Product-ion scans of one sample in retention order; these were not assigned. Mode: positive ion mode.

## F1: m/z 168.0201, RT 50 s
152.967	28
150.951	42
145.985	8
144.988	29
138.018	22
134.956	27
123.991	15
114.986	8
108.016	26
79.022	38
78.014	100
62.991	58
62.019	10
61.011	20

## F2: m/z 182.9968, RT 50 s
166.966	64
152.995	12
148.955	26
145.983	45
143.990	100
136.979	11
132.924	12
122.994	92
115.981	45
113.988	32
113.964	8
98.985	12
79.022	93
62.019	43

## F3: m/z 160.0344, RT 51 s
118.001	2
82.021	64
81.017	100
80.025	64
80.021	22
79.022	75
65.994	4
63.998	4

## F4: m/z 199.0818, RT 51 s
121.068	100
118.002	3
79.022	11
74.097	4
65.006	89
63.998	2
57.071	16

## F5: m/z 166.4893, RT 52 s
150.971	13
150.951	21
148.956	21
145.986	15
143.990	17
132.961	14
124.990	30
123.991	21
122.994	11
79.022	76
78.014	100
62.991	51
62.019	31
61.011	19

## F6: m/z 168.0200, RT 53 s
152.967	26
150.951	44
145.986	9
144.988	25
138.018	24
134.956	27
123.991	18
108.017	29
80.010	8
79.022	37
78.014	100
62.991	58
62.019	7
61.011	20

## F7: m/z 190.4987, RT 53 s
185.142	2
180.954	4
179.954	35
162.951	6
79.022	100
65.929	2
63.998	6
62.019	18
61.011	17

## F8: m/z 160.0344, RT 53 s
118.001	2
82.021	65
81.017	100
80.025	63
80.021	22
79.022	75
65.994	4
63.998	3

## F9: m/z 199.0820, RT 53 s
121.068	100
79.022	4
65.006	19
57.071	30

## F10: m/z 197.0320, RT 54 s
180.966	12
167.030	46
158.025	8
146.034	17
146.007	33
137.029	57
137.002	9
125.010	18
117.002	5
116.005	100
107.000	12
79.022	12
57.071	28
56.965	7

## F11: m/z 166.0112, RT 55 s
150.951	34
148.956	13
145.986	12
144.988	32
143.990	13
134.920	14
124.990	18
123.991	79
114.986	29
79.022	100
78.014	48
62.991	21
62.019	51
61.011	17

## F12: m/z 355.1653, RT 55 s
355.165	100
344.855	6
337.155	9
311.142	5
210.789	5
198.112	5
176.027	5
139.964	5
138.091	17
130.065	7
122.867	6
95.036	5
70.066	7
54.963	5

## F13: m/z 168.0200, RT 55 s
152.967	27
150.951	40
145.985	8
144.988	28
138.018	26
134.956	25
123.991	17
108.016	28
80.010	8
79.022	37
78.014	100
62.991	59
62.019	9
61.011	20

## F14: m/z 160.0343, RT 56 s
118.001	2
82.021	65
81.017	100
80.025	66
80.021	22
79.022	77
65.994	5
63.998	4

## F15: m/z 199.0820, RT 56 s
121.068	100
79.022	4
65.006	16
57.071	30

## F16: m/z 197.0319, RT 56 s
180.966	5
167.030	23
158.025	6
147.004	6
146.033	5
146.007	37
137.029	22
137.001	10
125.010	19
117.003	6
116.005	100
107.000	13
79.022	6
57.071	15

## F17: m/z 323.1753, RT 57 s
323.175	100
293.934	6
263.940	19
246.939	18
245.929	7
244.981	16
202.987	7
186.935	6
184.977	25
182.980	11
166.966	7
122.096	39
88.953	18
84.960	6

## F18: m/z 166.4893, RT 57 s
150.971	15
150.951	24
148.956	21
145.986	18
143.990	18
132.961	14
124.990	34
123.991	25
122.993	12
79.022	70
78.014	100
62.991	55
62.019	28
61.011	20

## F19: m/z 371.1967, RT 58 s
371.196	100
304.327	5
289.855	5
250.937	10
250.122	5
234.128	7
232.928	12
168.080	5
102.126	4
84.960	5
69.031	4

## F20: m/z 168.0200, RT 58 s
152.967	26
150.951	41
145.986	9
144.988	26
138.018	26
134.956	27
123.991	17
108.016	36
80.010	9
79.022	37
78.014	100
62.991	58
62.019	8
61.011	20

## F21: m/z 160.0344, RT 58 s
118.002	2
82.021	66
81.018	100
80.025	65
80.021	22
79.022	76
65.994	4
63.999	4

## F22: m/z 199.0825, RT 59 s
199.086	8
160.048	3
121.068	100
79.022	5
74.097	3
65.006	17
57.071	27

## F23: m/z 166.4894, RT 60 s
150.971	13
150.951	22
148.956	19
145.986	14
144.988	16
143.990	13
132.961	13
124.990	28
123.992	25
79.022	71
78.014	100
62.991	46
62.019	26
61.011	20

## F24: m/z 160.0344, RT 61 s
118.002	3
82.021	66
81.018	100
80.025	64
80.021	20
79.022	75
65.994	4
63.998	3

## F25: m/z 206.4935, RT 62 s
196.956	63
178.946	37
168.962	18
153.993	9
152.967	11
150.951	12
144.988	74
134.956	13
128.106	17
123.991	12
79.022	58
78.014	100
62.991	32
61.011	12

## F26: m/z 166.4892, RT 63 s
153.959	14
150.971	12
150.951	18
148.956	18
145.986	16
143.990	14
132.961	11
124.990	38
123.991	26
79.022	73
78.014	100
62.991	49
62.019	31
61.011	18

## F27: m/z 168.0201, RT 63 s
152.967	25
150.951	40
145.986	9
144.988	24
138.018	34
134.956	25
123.991	19
108.017	36
80.010	9
79.022	38
78.014	100
62.991	56
62.019	9
61.011	21

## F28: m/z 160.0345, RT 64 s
118.002	4
82.021	69
81.017	100
80.025	67
80.021	22
79.022	79
65.994	5
63.998	4

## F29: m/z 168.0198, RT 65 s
152.967	27
150.951	39
145.986	9
144.988	27
138.018	31
134.956	24
123.992	20
108.017	34
80.010	8
79.022	38
78.014	100
62.991	56
62.019	9
61.011	20

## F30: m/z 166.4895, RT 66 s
153.960	18
150.971	17
150.952	21
148.956	19
145.986	12
143.990	12
124.991	39
123.992	31
122.994	13
79.022	87
78.014	100
62.991	45
62.019	36
61.011	20

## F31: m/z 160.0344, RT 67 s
118.002	4
116.005	3
82.021	68
81.017	100
80.025	65
80.021	23
79.022	74
65.994	5
63.998	3

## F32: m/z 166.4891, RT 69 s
154.993	11
153.959	19
150.971	12
150.951	24
148.956	18
145.986	22
124.990	38
123.991	29
84.960	11
79.022	87
78.014	100
62.991	48
62.019	33
61.011	20

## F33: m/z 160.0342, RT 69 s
118.001	5
116.005	4
82.021	65
81.017	100
80.025	63
80.021	20
79.022	74
65.994	5
63.998	3

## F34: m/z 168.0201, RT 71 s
152.967	27
150.951	39
145.986	8
144.988	26
138.018	26
134.956	26
123.991	17
108.017	38
80.010	7
79.022	37
78.014	100
62.991	57
62.019	9
61.011	20

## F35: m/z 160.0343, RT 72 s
118.002	5
116.005	5
82.021	65
81.018	100
80.025	65
80.021	22
79.022	75
65.994	4
63.998	4

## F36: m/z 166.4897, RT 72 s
153.959	16
150.951	24
148.956	18
145.986	20
144.988	14
124.991	45
123.992	35
115.984	13
114.986	16
79.022	92
78.014	100
62.991	50
62.019	39
61.011	23

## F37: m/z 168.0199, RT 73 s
152.967	27
150.951	38
145.985	8
144.988	30
138.018	33
134.956	25
123.991	18
108.016	39
80.010	9
79.022	38
78.014	100
62.991	62
62.019	9
61.011	21

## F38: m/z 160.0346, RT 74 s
118.001	5
116.005	6
82.021	64
81.017	100
80.025	64
80.021	22
79.022	76
65.994	5
63.998	4

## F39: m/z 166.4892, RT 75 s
153.960	16
150.952	20
148.956	20
145.986	23
144.988	14
124.991	45
123.992	26
84.960	15
81.018	12
79.022	84
78.014	100
62.991	47
62.019	43
61.011	21

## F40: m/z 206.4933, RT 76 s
196.956	62
178.946	22
168.961	12
153.992	8
152.966	13
150.951	19
144.988	70
134.956	16
128.107	22
123.991	13
79.022	69
78.014	100
62.991	26
61.011	11

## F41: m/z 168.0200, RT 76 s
152.966	27
150.951	43
145.986	9
144.988	27
138.018	32
134.956	27
123.991	18
108.016	42
80.010	9
79.022	40
78.014	100
62.991	63
62.019	9
61.011	19

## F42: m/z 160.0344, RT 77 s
118.002	6
116.005	8
82.021	66
81.017	100
80.025	66
80.021	21
79.022	75
65.994	4
63.998	4

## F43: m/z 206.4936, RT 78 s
196.957	54
178.946	29
168.962	16
153.993	8
152.967	13
150.951	24
144.988	61
134.956	14
128.107	24
123.991	7
79.022	65
78.014	100
62.991	26
61.011	16

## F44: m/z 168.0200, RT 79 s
152.967	27
150.951	40
145.986	9
144.988	26
138.018	35
134.956	23
123.992	14
108.017	39
80.010	8
79.022	38
78.014	100
62.991	54
62.019	9
61.011	22

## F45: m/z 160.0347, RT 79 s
127.006	2
125.011	2
118.001	7
117.003	3
116.005	11
82.021	67
81.017	100
80.025	67
80.021	22
79.022	77
65.994	4
63.998	3

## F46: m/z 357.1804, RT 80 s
357.180	100
339.169	16
339.131	8
296.881	17
278.871	9
268.886	12
160.988	6
110.060	7
108.045	7
66.957	6
61.011	19

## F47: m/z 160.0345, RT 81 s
125.011	2
118.001	8
117.003	4
116.005	12
82.021	62
81.017	100
80.025	60
80.021	21
79.022	73
65.994	4
63.998	3

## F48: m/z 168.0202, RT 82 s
152.967	27
150.951	38
145.986	10
144.988	27
138.018	35
134.956	24
123.991	19
108.017	41
80.010	9
79.022	40
78.014	100
62.991	56
62.019	9
61.011	20

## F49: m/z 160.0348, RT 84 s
125.011	3
118.002	8
117.003	4
116.005	16
107.000	2
82.021	64
81.017	100
80.025	64
80.021	22
79.022	73
65.994	4
63.998	3

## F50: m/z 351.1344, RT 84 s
351.134	61
307.140	7
307.107	100
291.935	12
276.090	18
273.926	37
263.941	6
244.111	7
234.177	7
79.022	20
78.941	7
63.950	5
59.064	5
58.083	5

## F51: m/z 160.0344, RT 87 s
127.007	2
125.010	4
118.001	9
117.003	5
116.005	20
107.000	3
82.021	64
81.017	100
80.025	68
80.021	24
79.022	77
65.994	4
63.998	3

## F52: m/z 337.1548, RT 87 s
337.154	100
309.122	21
306.112	26
294.679	8
254.081	27
252.064	24
232.110	11
208.077	9
198.975	11
197.974	31
196.956	10
152.951	9
101.950	12

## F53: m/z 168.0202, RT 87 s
152.967	23
150.951	41
145.986	9
144.988	27
138.018	37
134.956	25
123.991	17
108.017	45
80.010	9
79.022	40
78.014	100
62.991	57
62.019	10
61.011	21

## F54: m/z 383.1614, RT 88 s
383.160	100
351.134	27
321.161	13
249.281	5
236.107	8
234.130	6
218.097	9
168.081	6
80.972	4
54.031	3

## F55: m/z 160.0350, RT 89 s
127.008	2
125.011	6
118.002	10
117.003	5
116.006	23
82.021	64
81.018	100
80.025	64
80.021	22
79.022	76
65.994	4
63.999	4

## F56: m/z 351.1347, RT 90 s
351.135	100
323.946	10
307.145	17
307.110	7
291.937	11
289.134	8
273.927	43
263.942	9
246.939	14
207.105	28
206.095	7
92.012	13
79.022	22

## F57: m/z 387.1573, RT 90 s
387.155	80
369.145	64
308.904	47
297.706	27
266.912	100
248.901	66
226.049	35
192.912	38
141.874	33

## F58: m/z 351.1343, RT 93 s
351.135	100
323.946	10
307.144	19
291.937	6
289.134	8
279.148	4
273.927	26
246.939	7
224.108	4
207.105	23
206.097	9
180.081	5
158.060	4
79.022	5

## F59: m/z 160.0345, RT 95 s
125.011	8
118.001	11
117.003	9
116.005	37
108.996	3
107.000	4
86.004	3
82.021	67
81.017	100
80.025	66
80.021	23
79.022	76
65.994	4
63.998	3

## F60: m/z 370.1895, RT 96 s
370.188	100
359.674	3
353.187	31
339.168	6
335.176	4
326.161	5
321.160	8
307.143	6
250.939	10
249.139	3
232.929	7
69.038	3

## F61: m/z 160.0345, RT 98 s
127.007	3
125.010	11
118.001	15
117.003	9
116.005	55
107.000	6
86.004	3
82.021	67
81.017	100
80.025	67
80.021	22
79.022	77
65.994	4
63.998	4

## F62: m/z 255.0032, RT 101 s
237.985	4
213.010	14
195.000	100
194.962	33
176.990	23
176.950	24
166.966	13
150.972	15
148.956	24
134.996	30
132.961	15
116.986	54
98.975	54
61.011	4

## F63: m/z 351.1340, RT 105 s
351.134	100
307.144	7
291.937	7
274.096	5
273.925	30
263.734	5
254.119	7
246.938	5
236.107	8
218.096	6
212.070	10
197.911	6
168.081	7
79.022	14

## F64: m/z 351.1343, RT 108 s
351.134	100
323.944	4
291.937	5
291.149	4
289.134	7
273.927	14
263.117	5
254.117	4
236.108	14
218.096	8
212.071	7
168.081	8
124.075	6
79.022	7

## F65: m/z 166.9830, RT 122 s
152.966	19
150.951	40
144.988	30
134.956	23
124.990	11
123.991	31
120.981	11
102.970	16
84.960	100
79.022	51
78.014	93
62.991	51
62.019	15
61.011	17

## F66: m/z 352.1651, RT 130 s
352.165	100
323.944	14
293.127	7
291.935	18
273.926	41
263.943	10
248.786	6
247.123	7
246.938	11
203.938	7
174.017	6
169.076	16
83.026	5
79.021	15

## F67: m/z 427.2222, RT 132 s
427.220	100
398.198	7
306.147	12
264.138	9
246.127	11
241.163	6
158.095	13
116.841	6
92.012	7
66.962	5

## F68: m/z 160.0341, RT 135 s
126.008	3
125.010	20
118.001	8
117.002	14
116.005	100
106.999	11
95.009	4
86.004	7
82.020	24
81.017	36
80.025	24
80.021	8
79.021	29

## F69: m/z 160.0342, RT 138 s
126.008	4
125.011	20
118.002	9
117.003	16
116.005	100
108.996	2
107.000	12
95.009	6
86.004	7
82.021	24
81.017	37
80.025	22
80.021	8
79.022	27

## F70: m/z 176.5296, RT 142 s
163.039	10
152.989	4
147.004	3
146.007	16
137.001	5
126.008	2
125.010	17
117.003	12
116.005	100
107.000	13
97.994	2
95.009	3
86.004	5
56.965	2

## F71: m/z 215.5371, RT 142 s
195.024	4
174.027	82
171.000	7
167.005	15
165.022	61
164.042	10
163.039	100
156.016	7
152.989	35
144.026	4
134.979	23
88.991	4
70.981	7
56.965	12

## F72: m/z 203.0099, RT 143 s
182.977	30
179.953	3
168.961	14
164.967	9
164.042	10
163.039	100
152.967	14
150.951	22
135.044	4
134.956	11
133.028	5
95.049	2
62.019	3
61.011	4

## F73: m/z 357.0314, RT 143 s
350.787	7
297.027	100
296.880	20
279.017	71
278.869	8
268.886	8
209.012	8
163.038	13
102.970	8
88.991	7
84.960	58
70.981	10
61.011	13
56.965	15

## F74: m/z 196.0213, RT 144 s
164.042	100
163.039	32
151.959	5
146.007	6
136.935	3
136.047	2
134.032	2
125.011	3
124.935	3
118.925	4
116.005	12
105.917	2
90.948	5
61.011	4

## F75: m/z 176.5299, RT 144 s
163.039	7
152.989	2
147.005	3
146.007	17
137.001	4
126.008	3
125.010	21
117.003	11
116.005	100
107.000	10
95.009	3
86.004	4

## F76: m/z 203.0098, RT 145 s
182.977	35
179.954	12
168.962	16
164.967	13
164.043	10
163.039	100
155.975	5
152.966	18
150.951	22
134.956	20
79.022	6
62.019	8
61.011	18

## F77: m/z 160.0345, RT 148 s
126.008	3
125.010	20
118.001	8
117.003	14
116.005	100
107.000	11
95.009	5
86.004	6
82.021	17
81.017	27
80.025	17
80.021	5
79.022	21

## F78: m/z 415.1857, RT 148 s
415.185	100
385.173	11
187.086	8
168.065	15
160.076	8
156.154	7
138.981	6
137.073	7
114.086	8

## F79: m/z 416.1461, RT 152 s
389.272	15
386.177	24
266.061	15
248.092	14
188.088	16
188.071	29
169.060	51
123.067	100
106.065	16

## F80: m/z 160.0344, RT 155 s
126.008	3
125.010	18
118.001	6
117.003	12
116.005	100
107.000	11
95.009	4
86.004	6
82.021	13
81.017	22
80.025	14
80.021	4
79.022	15
76.998	2

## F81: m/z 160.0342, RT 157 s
126.008	2
125.010	18
118.001	7
117.003	12
116.005	100
107.000	11
95.009	4
86.004	7
82.021	12
81.017	19
80.025	11
80.021	4
79.022	15

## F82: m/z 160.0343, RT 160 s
126.008	2
125.010	19
118.001	8
117.003	13
116.005	100
107.000	10
95.009	5
86.004	8
82.021	12
81.017	17
80.025	10
80.021	4
79.022	13

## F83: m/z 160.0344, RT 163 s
125.010	21
118.001	5
117.003	12
116.005	100
107.000	13
95.009	5
86.004	6
82.021	10
81.017	15
80.025	10
80.021	4
79.021	13

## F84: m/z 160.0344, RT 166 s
125.010	20
118.001	5
117.003	13
116.005	100
107.000	12
95.009	6
86.004	6
82.021	10
81.017	16
80.025	11
80.021	3
79.022	12

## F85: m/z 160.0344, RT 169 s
126.008	2
125.010	17
118.001	5
117.003	14
116.005	100
107.000	11
95.009	5
86.004	7
82.021	10
81.017	14
80.025	9
80.021	3
79.022	12

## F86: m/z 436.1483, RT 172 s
436.146	100
432.866	5
405.142	14
383.366	6
377.143	7
363.127	13
282.910	6
254.042	22
226.046	7
197.044	41
191.085	5
186.176	6
168.042	16
124.013	17

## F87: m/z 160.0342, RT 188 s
126.008	3
125.010	20
118.001	5
117.003	14
116.005	100
107.000	13
95.009	4
86.004	5
82.021	8
81.017	11
80.025	7
80.021	2
79.022	9

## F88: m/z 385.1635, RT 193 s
337.154	10
305.128	3
224.770	3
138.091	13
134.096	9
110.060	7
108.965	3
108.081	100
106.065	5
93.057	3
57.970	3

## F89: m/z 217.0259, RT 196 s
210.802	7
177.055	9
168.961	12
158.992	15
157.011	100
150.951	14
149.023	30
92.006	12
79.022	14
63.081	6
61.011	24

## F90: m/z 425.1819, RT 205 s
395.182	19
379.160	7
377.172	14
349.179	9
337.152	9
333.147	14
309.159	10
290.165	15
274.133	9
149.107	6
147.091	100
144.081	15
140.099	6
120.080	7

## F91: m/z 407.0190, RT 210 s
329.005	11
252.997	11
250.999	9
198.783	4
176.989	7
174.992	15
159.118	3
116.995	3
98.984	100
97.873	3
92.012	4
55.950	3

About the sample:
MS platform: LTQ Orbitrap
Preparation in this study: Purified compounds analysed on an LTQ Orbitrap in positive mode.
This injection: material: purified plant natural compounds; method: LTQ Orbitrap, positive mode; run type: standard
Project: MSMS-Chooser-[PF077-STDS-01]
Accession: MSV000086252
